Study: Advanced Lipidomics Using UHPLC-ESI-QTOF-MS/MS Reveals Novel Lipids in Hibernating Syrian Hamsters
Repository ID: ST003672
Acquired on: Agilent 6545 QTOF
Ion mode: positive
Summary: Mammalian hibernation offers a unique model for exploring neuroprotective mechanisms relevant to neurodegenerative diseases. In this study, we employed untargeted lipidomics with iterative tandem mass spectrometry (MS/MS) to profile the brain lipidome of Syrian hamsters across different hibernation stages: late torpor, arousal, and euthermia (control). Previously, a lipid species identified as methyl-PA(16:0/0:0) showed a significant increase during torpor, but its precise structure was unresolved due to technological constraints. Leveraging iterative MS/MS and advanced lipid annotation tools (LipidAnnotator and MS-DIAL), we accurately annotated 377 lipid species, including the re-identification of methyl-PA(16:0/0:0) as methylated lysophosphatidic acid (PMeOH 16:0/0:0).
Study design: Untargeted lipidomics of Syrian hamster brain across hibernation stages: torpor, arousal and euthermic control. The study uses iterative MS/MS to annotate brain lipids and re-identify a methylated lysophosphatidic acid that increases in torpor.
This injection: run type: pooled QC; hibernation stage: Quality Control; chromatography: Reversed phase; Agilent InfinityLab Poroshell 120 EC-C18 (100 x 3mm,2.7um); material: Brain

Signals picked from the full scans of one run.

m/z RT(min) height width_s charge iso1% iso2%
885.546 7.15 2.6e3 9 1 69 -
863.563 7.15 1.3e3 9 - - -
907.528 7.16 1.4e3 9 1 67 -
815.543 7.16 1.1e3 12 - - -
762.508 7.16 1.0e3 5 - - -
445.370 7.18 1.8e3 6 - - -
558.425 7.18 8.5e2 28 - - -
747.545 7.20 9.2e2 5 - - -
759.565 7.21 4.4e3 6 1 53 -
914.638 7.21 3.1e3 6 1 64 -
1119.475 7.21 2.0e3 6 1 73 -
802.606 7.21 1.8e3 6 - - -
953.510 7.21 1.8e3 5 1 37 -
973.516 7.21 1.8e3 8 1 61 -
713.567 7.21 1.6e3 17 - - -
667.528 7.21 1.4e3 5 - - -
788.592 7.21 1.2e3 7 - - -
1039.524 7.21 1.1e3 4 - - -
1029.518 7.21 1.1e3 4 - - -
1016.504 7.21 7.6e2 4 - - -
761.628 7.23 7.7e3 7 1 45 13
794.569 7.23 7.4e3 7 1 74 -
1013.530 7.23 3.1e3 6 1 47 -
852.621 7.23 2.4e3 6 1 55 -
793.496 7.23 2.2e3 8 1 50 -
740.556 7.23 1.7e3 8 1 71 -
741.529 7.23 1.4e3 9 - - -
744.554 7.25 6.6e3 8 1 53 -
813.546 7.25 2.6e3 11 - - -
814.542 7.25 2.4e3 13 - - -
776.579 7.25 2.1e3 9 - - -
672.538 7.25 1.8e3 14 - - -
716.557 7.25 1.7e3 16 - - -
1360.787 7.25 1.2e3 5 2 104 -
1371.777 7.25 9.9e2 4 2 84 -
583.324 7.25 9.1e2 8 - - -
341.303 7.25 9.0e2 32 - - -
854.601 7.25 8.5e2 5 - - -
664.457 7.25 8.2e2 211 - - -
869.623 7.25 7.9e2 11 - - -
457.321 7.26 6.3e3 14 1 32 11
437.352 7.26 3.9e3 14 - - -
415.274 7.26 2.7e3 14 - - -
184.073 7.26 1.6e3 11 - - -
686.556 7.26 1.1e3 13 - - -
1323.782 7.26 8.3e2 5 2 127 -
803.570 7.28 8.3e3 8 1 53 18
651.535 7.28 7.9e3 10 1 50 22
620.468 7.28 5.5e3 7 1 39 -
845.530 7.28 5.4e3 6 1 55 25
878.601 7.28 4.4e3 8 1 55 -
749.531 7.28 4.1e3 7 1 44 18
840.568 7.28 3.7e3 9 1 44 -
925.519 7.28 3.1e3 7 1 43 27
787.490 7.28 2.4e3 6 - - -
823.552 7.28 2.1e3 7 1 54 -
718.539 7.28 1.9e3 10 1 53 -
740.523 7.28 1.7e3 6 - - -
826.604 7.28 1.4e3 9 - - -
1585.066 7.28 1.4e3 6 1 81 -
1334.775 7.28 1.3e3 8 2 147 -
746.514 7.28 1.2e3 7 - - -
798.566 7.28 9.7e2 9 - - -
399.356 7.28 9.3e2 117 - - -
427.388 7.28 8.8e2 14 - - -
383.269 7.28 8.6e2 12 - - -
742.535 7.28 8.5e2 9 - - -
423.336 7.30 8.4e3 14 1 26 -
874.498 7.30 4.6e3 9 1 57 25
842.531 7.30 2.2e3 6 1 61 -
385.345 7.30 2.0e3 10 - - -
767.498 7.30 1.2e3 5 1 59 -
471.323 7.30 1.1e3 10 - - -
748.526 7.30 1.0e3 8 - - -
778.574 7.30 1.0e3 5 - - -
1345.766 7.30 9.0e2 7 2 133 -
773.570 7.30 8.7e2 8 - - -
1672.076 7.31 6.9e3 10 1 106 57
728.520 7.31 5.2e3 12 1 53 -
383.331 7.31 4.3e3 9 1 30 -
1694.057 7.31 3.5e3 8 1 96 48
788.522 7.31 2.4e3 6 1 46 -
1309.265 7.31 2.1e3 10 2 118 -
381.315 7.31 1.8e3 11 - - -
438.356 7.31 1.2e3 8 - - -
416.277 7.31 8.6e2 16 - - -
742.582 7.33 8.4e3 8 1 48 19
724.571 7.33 6.0e3 9 - - -
780.551 7.33 1.6e3 11 1 51 -
1331.248 7.33 9.8e2 14 1 108 -
1642.025 7.33 8.7e2 8 1 120 -
714.508 7.33 8.3e2 9 - - -
1679.536 7.33 7.6e2 4 1 76 -
880.614 7.35 2.7e3 8 - - -
1598.060 7.35 2.2e3 9 1 95 58
785.581 7.35 2.2e3 10 1 51 -
1298.274 7.35 1.3e3 10 2 135 -
1620.043 7.35 1.1e3 9 1 82 51
673.538 7.35 8.8e2 16 - - -
916.580 7.35 8.1e2 21 - - -
